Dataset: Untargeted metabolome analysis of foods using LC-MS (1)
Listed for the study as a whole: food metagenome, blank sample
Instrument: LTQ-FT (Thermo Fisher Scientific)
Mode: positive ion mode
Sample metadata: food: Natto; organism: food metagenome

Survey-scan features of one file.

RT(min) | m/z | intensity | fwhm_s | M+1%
13.38 | 329.181 | 6.8e5 | 20 | -
13.38 | 317.181 | 5.4e5 | 16 | -
13.38 | 545.291 | 5.1e5 | 16 | -
13.38 | 750.201 | 5.0e5 | 27 | -
13.38 | 675.751 | 4.6e5 | 20 | -
13.38 | 562.951 | 4.4e5 | 31 | -
13.38 | 967.418 | 4.3e5 | 27 | -
13.38 | 432.205 | 4.0e5 | 20 | -
13.38 | 959.673 | 3.9e5 | 31 | -
13.38 | 747.083 | 3.7e5 | 39 | -
13.38 | 562.068 | 3.7e5 | 40 | -
13.38 | 1125.859 | 3.2e5 | 28 | -
13.38 | 847.059 | 3.1e5 | 43 | -
13.38 | 613.695 | 2.9e5 | 28 | -
13.38 | 517.714 | 2.9e5 | 27 | -
13.38 | 347.192 | 2.8e5 | 16 | -
13.45 | 290.171 | 1.2e6 | 16 | -
13.45 | 589.293 | 1.1e6 | 20 | -
13.45 | 398.238 | 7.9e5 | 12 | -
13.45 | 843.093 | 7.4e5 | 44 | -
13.45 | 613.829 | 6.6e5 | 32 | -
13.45 | 446.226 | 6.2e5 | 23 | -
13.45 | 769.447 | 5.4e5 | 20 | -
13.45 | 330.238 | 5.2e5 | 20 | -
13.45 | 284.098 | 4.8e5 | 16 | -
13.45 | 612.642 | 4.6e5 | 24 | -
13.45 | 417.232 | 4.5e5 | 20 | -
13.45 | 316.186 | 4.3e5 | 79 | -
13.45 | 419.213 | 3.5e5 | 20 | -
13.45 | 1122.350 | 3.4e5 | 16 | -
13.45 | 516.970 | 3.4e5 | 35 | -
13.45 | 560.321 | 3.4e5 | 48 | -
13.45 | 361.208 | 3.2e5 | 27 | -
13.45 | 839.157 | 3.0e5 | 35 | -
13.45 | 563.831 | 2.7e5 | 28 | -
13.45 | 610.564 | 2.7e5 | 35 | -
13.52 | 203.139 | 1.3e6 | 16 | -
13.52 | 318.166 | 6.9e5 | 20 | -
13.52 | 385.226 | 5.5e5 | 16 | -
13.52 | 677.363 | 4.8e5 | 20 | -
